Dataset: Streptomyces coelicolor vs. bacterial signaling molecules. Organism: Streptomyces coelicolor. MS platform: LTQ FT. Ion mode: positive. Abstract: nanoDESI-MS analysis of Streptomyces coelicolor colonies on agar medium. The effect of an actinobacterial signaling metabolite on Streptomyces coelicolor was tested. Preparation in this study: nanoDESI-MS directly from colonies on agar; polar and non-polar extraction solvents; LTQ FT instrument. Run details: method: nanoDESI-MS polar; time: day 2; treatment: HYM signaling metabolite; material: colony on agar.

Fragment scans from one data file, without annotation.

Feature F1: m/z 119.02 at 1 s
57.79(100); 58.78(79); 71.80(97); 72.75(8); 100.94(4)

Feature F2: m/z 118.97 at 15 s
57.78(100); 58.84(69); 59.91(3); 71.87(100); 72.84(8); 100.04(3)

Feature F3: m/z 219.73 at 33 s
83.92(19); 89.82(20); 91.15(15); 102.07(14); 116.18(15); 116.69(23); 117.85(52); 118.89(93); 131.93(23); 146.07(15); 149.35(14); 177.32(26); 199.10(31); 200.98(100); 201.90(53); 202.76(31); 207.72(33); 210.02(13)

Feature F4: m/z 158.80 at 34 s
73.88(13); 98.76(6); 111.88(14); 112.93(4); 113.84(100); 114.86(6); 131.81(5)

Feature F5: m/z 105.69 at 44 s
58.86(5); 59.96(63); 60.84(66); 77.84(10); 82.95(5); 84.56(12); 85.42(7); 86.90(60); 87.83(100); 91.38(11); 91.90(16); 94.45(6); 96.05(4); 96.91(52); 100.71(29); 101.70(16); 103.28(26)

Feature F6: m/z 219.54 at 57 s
89.80(18); 116.66(6); 117.99(27); 118.82(100); 132.00(12); 133.01(9); 138.38(14); 139.07(9); 150.93(10); 157.24(10); 161.93(9); 173.00(18); 175.03(9); 176.06(12); 177.15(18); 201.03(89); 202.14(8); 204.59(17)

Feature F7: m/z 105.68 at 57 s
57.82(5); 58.89(7); 59.83(78); 60.96(48); 86.87(78); 87.94(100); 91.79(40); 92.79(26); 93.77(12); 94.47(23); 96.09(4); 96.92(44); 97.99(6); 102.76(8); 103.54(16); 105.89(7)

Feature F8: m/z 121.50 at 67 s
72.79(61); 73.99(7); 74.99(6); 92.88(64); 93.97(70); 94.89(8); 99.67(7); 100.80(20); 102.98(15); 103.97(30); 107.20(9); 109.34(27); 109.88(73); 112.24(100); 113.01(8); 116.05(8); 118.77(48); 121.19(19)

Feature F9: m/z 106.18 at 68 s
59.83(100); 60.87(20); 78.96(4); 79.91(4); 86.87(17); 87.92(55); 91.38(4); 91.90(10); 94.13(16); 94.78(6); 96.92(19); 100.73(5); 103.41(16); 106.26(8)

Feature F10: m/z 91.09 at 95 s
59.07(3); 61.16(13); 61.75(76); 71.79(100); 72.85(8); 78.85(3)

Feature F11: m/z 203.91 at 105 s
98.04(9); 99.79(18); 112.87(12); 113.99(4); 124.84(9); 125.93(6); 126.83(4); 142.88(43); 143.99(5); 156.90(6); 158.01(16); 161.03(4); 175.11(9); 184.96(100); 186.04(39); 186.88(6); 191.84(10); 194.09(6)

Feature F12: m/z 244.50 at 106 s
111.88(5); 119.91(8); 128.91(10); 146.92(29); 155.89(7); 181.02(12); 184.97(9); 198.07(3); 200.06(4); 208.99(7); 213.96(5); 217.00(17); 225.02(8); 226.10(66); 227.05(100); 228.02(16); 235.06(4); 235.76(4)

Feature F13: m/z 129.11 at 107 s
59.90(4); 82.85(22); 83.79(100); 100.05(3); 101.02(13)

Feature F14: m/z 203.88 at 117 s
69.99(8); 87.76(7); 97.97(7); 99.97(9); 112.87(17); 115.94(8); 125.92(21); 142.89(51); 144.04(12); 157.97(9); 172.98(6); 174.85(10); 183.27(15); 184.96(100); 185.99(52); 187.03(19); 192.02(13); 193.96(6)

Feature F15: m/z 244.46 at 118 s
119.93(12); 128.98(11); 146.96(25); 155.91(9); 181.01(26); 184.01(5); 185.01(11); 198.07(6); 199.02(4); 200.03(5); 208.99(7); 215.08(4); 217.02(19); 225.03(24); 226.06(70); 227.07(100); 228.03(15); 234.32(4)

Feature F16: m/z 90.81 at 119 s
60.95(14); 61.71(78); 71.81(100); 72.81(4)

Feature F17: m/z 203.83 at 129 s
69.81(14); 87.99(5); 99.91(19); 112.90(23); 126.01(11); 132.05(7); 142.90(64); 144.04(21); 145.08(7); 157.93(17); 172.91(9); 174.95(7); 183.11(7); 184.93(100); 185.96(60); 186.84(14); 193.52(6); 194.11(11)

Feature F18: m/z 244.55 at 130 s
111.91(4); 119.90(10); 128.91(7); 131.90(4); 146.96(25); 147.89(3); 155.91(6); 180.98(24); 184.03(3); 185.01(8); 200.03(4); 209.07(6); 217.05(21); 225.03(4); 226.09(50); 226.96(100); 228.04(15)

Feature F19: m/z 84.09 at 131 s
56.02(36); 56.73(3); 62.83(82); 63.50(25); 66.93(54); 70.14(7); 70.78(8); 71.69(86); 72.37(100); 72.96(9); 75.21(73); 80.20(18); 80.89(56); 81.47(21); 83.95(70)

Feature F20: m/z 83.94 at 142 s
54.93(80); 55.88(68); 57.09(3); 62.99(26); 63.49(10); 66.92(31); 69.92(17); 71.59(100); 72.35(17); 74.91(32); 78.88(37); 80.42(78); 81.10(48)

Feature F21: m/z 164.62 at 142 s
94.86(5); 118.92(23); 119.88(12); 120.77(3); 121.86(12); 122.87(18); 135.94(5); 136.93(6); 142.94(38); 143.52(17); 145.95(60); 146.91(100); 151.85(31); 152.48(12); 155.84(4)

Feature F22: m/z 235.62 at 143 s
69.79(7); 109.91(44); 110.90(3); 117.95(13); 137.87(12); 162.03(56); 162.99(5); 165.91(100); 166.94(9); 189.98(19); 191.00(6); 207.04(57); 208.09(8); 217.06(20); 217.98(9)

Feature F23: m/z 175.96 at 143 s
59.81(41); 111.91(3); 115.90(28); 128.89(4); 129.95(24); 156.95(100); 157.95(71); 158.94(44); 163.48(3); 166.45(4)

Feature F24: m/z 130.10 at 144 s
59.91(16); 69.89(100); 70.86(10); 72.06(3); 83.86(23); 87.92(16); 100.74(5); 111.93(20); 112.95(3)

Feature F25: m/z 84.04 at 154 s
55.06(26); 55.85(16); 56.86(5); 62.98(40); 66.86(5); 70.89(12); 71.80(91); 72.38(100); 74.89(57); 75.60(6); 80.53(50); 81.23(59); 81.99(13); 83.86(16)

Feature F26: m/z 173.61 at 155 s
69.86(17); 112.95(18); 113.94(14); 115.96(12); 117.00(12); 126.92(100); 127.90(57); 129.08(17); 130.92(65); 131.95(13); 145.02(30); 146.03(12); 154.88(47); 155.92(36); 156.81(9); 158.91(10); 163.54(9); 164.17(11)

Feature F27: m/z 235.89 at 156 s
69.86(7); 109.91(42); 117.93(11); 137.88(15); 161.98(50); 162.99(5); 165.95(100); 166.94(10); 189.92(20); 191.00(6); 207.00(63); 208.07(7); 216.99(20); 218.00(8)

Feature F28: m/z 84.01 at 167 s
55.89(14); 62.60(15); 70.87(5); 71.88(100); 74.98(33); 80.64(49); 81.37(4); 83.83(13)

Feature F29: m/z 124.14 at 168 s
54.80(9); 79.68(14); 81.07(9); 81.82(46); 82.85(11); 94.99(63); 96.98(13); 99.66(11); 100.80(16); 103.05(9); 104.96(24); 105.78(11); 109.11(17); 111.53(47); 112.63(15); 113.80(62); 114.37(100); 124.02(11)

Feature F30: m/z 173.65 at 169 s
69.90(23); 83.90(14); 85.95(12); 90.94(10); 104.82(13); 116.09(14); 126.94(100); 128.00(43); 128.93(17); 130.90(49); 144.01(12); 145.01(42); 146.03(14); 155.07(28); 155.87(31); 160.39(37); 162.62(18); 164.87(36)

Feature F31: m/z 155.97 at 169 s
82.94(12); 83.95(16); 84.83(37); 85.85(13); 108.98(31); 109.95(21); 110.92(54); 111.96(43); 112.92(46); 113.82(30); 125.08(22); 126.08(47); 127.05(47); 128.09(100); 135.10(91); 136.99(49); 137.87(51); 139.18(22)

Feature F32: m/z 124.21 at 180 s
80.86(13); 81.93(29); 82.79(30); 94.82(79); 95.85(22); 96.89(10); 100.14(23); 100.81(25); 102.26(13); 104.95(8); 105.81(14); 106.76(17); 111.44(25); 111.99(11); 113.80(49); 114.39(100); 115.51(15); 121.82(7)

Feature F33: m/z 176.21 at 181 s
59.83(39); 111.92(3); 115.92(32); 128.98(4); 130.00(24); 140.04(3); 157.01(100); 157.98(74); 158.94(52)

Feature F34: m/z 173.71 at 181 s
69.92(20); 83.98(13); 112.98(10); 115.90(24); 116.99(14); 126.95(100); 127.85(48); 128.88(18); 130.94(85); 142.86(14); 143.93(12); 144.95(35); 145.95(13); 154.91(59); 156.05(46); 160.50(36); 161.21(12); 165.07(17)

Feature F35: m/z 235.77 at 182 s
69.86(8); 109.91(44); 117.90(8); 137.87(11); 162.01(56); 162.99(7); 165.96(100); 166.95(9); 189.95(19); 190.99(5); 207.03(61); 208.03(7); 217.05(21); 217.95(9)

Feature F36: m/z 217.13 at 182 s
68.90(4); 82.88(3); 121.08(4); 122.86(21); 136.85(56); 137.98(4); 143.84(3); 146.93(5); 148.01(5); 148.95(100); 149.97(7); 171.89(4); 174.00(10); 174.88(4); 189.02(29); 190.02(49); 198.98(12); 199.94(25)

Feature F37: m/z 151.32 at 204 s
103.90(26); 104.84(3); 109.85(35); 127.83(12); 130.51(16); 131.93(4); 132.84(100); 133.91(13); 139.22(64); 141.84(7)

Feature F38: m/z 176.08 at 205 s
59.83(41); 111.89(4); 115.88(35); 128.95(3); 129.91(27); 156.98(100); 157.99(73); 158.97(44); 166.34(5)

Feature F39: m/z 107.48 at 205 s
60.84(14); 78.91(94); 83.45(20); 84.04(19); 84.78(4); 85.31(5); 86.36(57); 88.97(37); 93.44(11); 95.31(100); 95.95(13); 97.43(22); 98.16(14); 100.87(9); 101.50(5); 102.31(20); 103.11(27); 103.88(35)

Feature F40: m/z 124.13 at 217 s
80.75(3); 81.82(8); 82.84(12); 94.93(13); 97.00(4); 99.78(5); 100.83(8); 101.93(7); 102.62(5); 105.07(13); 105.96(4); 111.43(7); 112.19(5); 114.06(100); 114.87(5); 120.50(4)

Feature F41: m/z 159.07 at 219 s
69.73(54); 86.95(61); 89.71(9); 112.90(13); 114.10(100); 132.05(33); 133.09(12); 141.08(4); 142.01(49)

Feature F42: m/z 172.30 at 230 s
84.82(9); 85.91(4); 99.87(5); 111.95(6); 116.03(3); 125.03(6); 126.03(13); 126.99(17); 129.88(7); 136.00(4); 143.01(7); 145.01(3); 151.00(28); 152.96(51); 153.90(48); 155.01(49); 159.81(100); 162.21(4)

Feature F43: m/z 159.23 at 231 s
69.95(85); 72.07(29); 98.08(49); 106.95(4); 112.03(30); 112.81(9); 114.05(79); 131.89(100); 132.47(7); 141.06(51); 141.98(23)

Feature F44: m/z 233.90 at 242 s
69.85(6); 109.89(40); 137.95(13); 162.00(50); 165.93(100); 189.97(16); 191.10(3); 207.01(61); 215.98(3); 217.02(18)

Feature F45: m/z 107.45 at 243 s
60.11(11); 60.94(29); 78.91(100); 80.00(17); 86.41(11); 92.16(8); 93.74(11); 94.27(14); 95.24(29); 95.81(15); 98.01(21); 101.38(19); 103.96(22)

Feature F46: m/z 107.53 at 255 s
54.87(6); 77.23(6); 78.91(58); 79.97(50); 83.82(12); 85.77(8); 88.98(35); 92.52(50); 93.36(10); 94.42(72); 95.18(100); 95.91(10); 96.56(9); 97.94(29); 98.56(14); 101.37(9); 101.99(19); 104.87(6)

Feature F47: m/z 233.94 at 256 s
69.84(6); 109.91(44); 137.87(13); 162.00(52); 165.95(100); 189.94(17); 191.01(3); 207.05(60); 216.10(3); 217.04(19)

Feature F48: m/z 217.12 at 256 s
68.81(5); 122.90(22); 128.96(4); 136.91(56); 147.97(14); 149.04(100); 173.99(5); 187.88(5); 189.06(30); 190.00(27); 198.11(10); 198.97(19); 200.03(11)

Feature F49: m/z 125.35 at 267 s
83.77(6); 84.75(100); 95.89(5); 97.00(6); 103.90(7); 108.00(20); 112.86(18); 113.40(7); 113.98(8); 115.78(6); 121.80(5)

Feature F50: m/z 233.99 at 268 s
69.87(6); 109.89(43); 137.91(12); 162.00(53); 165.98(100); 189.99(18); 191.04(3); 206.99(63); 214.99(4); 217.03(17); 218.03(3)

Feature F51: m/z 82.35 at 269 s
60.79(26); 69.79(100); 70.42(7); 78.76(52)

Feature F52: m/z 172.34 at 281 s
84.99(23); 100.00(12); 111.87(11); 125.07(17); 125.89(38); 127.01(29); 128.88(15); 129.96(26); 142.94(22); 152.92(69); 153.92(96); 154.92(100); 158.34(25); 159.33(13); 159.97(28); 162.02(16); 162.69(27); 163.67(18)

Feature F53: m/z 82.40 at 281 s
60.84(26); 69.79(100); 70.36(4); 78.71(54)

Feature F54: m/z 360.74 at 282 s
213.06(4); 214.04(8); 229.03(5); 245.01(100); 245.97(10); 262.89(7); 270.08(6); 322.82(5); 324.91(10); 338.27(13); 342.08(13); 343.08(10); 351.01(6)

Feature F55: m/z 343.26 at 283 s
129.98(22); 162.96(30); 168.00(33); 187.10(100); 201.17(45); 207.93(44); 210.17(25); 219.12(21); 224.72(44); 225.23(30); 227.08(25); 251.30(37); 253.57(36); 269.07(33); 284.11(31); 294.84(39); 314.04(34); 324.11(90)

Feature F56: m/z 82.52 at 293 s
60.83(33); 69.78(100); 70.43(3); 78.80(62); 79.36(3)

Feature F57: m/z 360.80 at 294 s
179.99(3); 214.03(8); 230.11(4); 243.18(3); 244.13(3); 245.05(100); 246.09(14); 263.06(4); 322.94(11); 324.90(11); 338.18(20); 342.11(9); 343.20(9); 344.13(4); 350.75(3); 352.28(6)

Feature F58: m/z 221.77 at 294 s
103.96(13); 129.10(7); 162.96(6); 175.01(72); 175.99(18); 176.97(5); 185.93(5); 191.94(11); 198.81(4); 200.37(18); 201.03(10); 203.05(100); 204.04(29); 205.01(6); 209.13(8); 209.87(35); 212.32(14); 213.27(6)

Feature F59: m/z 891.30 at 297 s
651.51(21); 743.17(19); 744.11(31); 759.11(22); 761.20(18); 801.60(19); 816.19(23); 830.08(27); 832.98(18); 833.55(22); 845.98(30); 847.39(27); 848.96(29); 862.34(18); 871.66(48); 872.44(64); 873.32(100); 874.40(92)

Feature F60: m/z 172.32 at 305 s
71.83(14); 84.97(37); 113.95(15); 124.97(25); 125.95(33); 126.93(31); 127.91(15); 128.98(26); 130.07(32); 143.04(21); 144.08(19); 152.96(100); 153.93(62); 154.90(91); 158.47(14); 159.78(21); 161.30(18); 163.45(26)
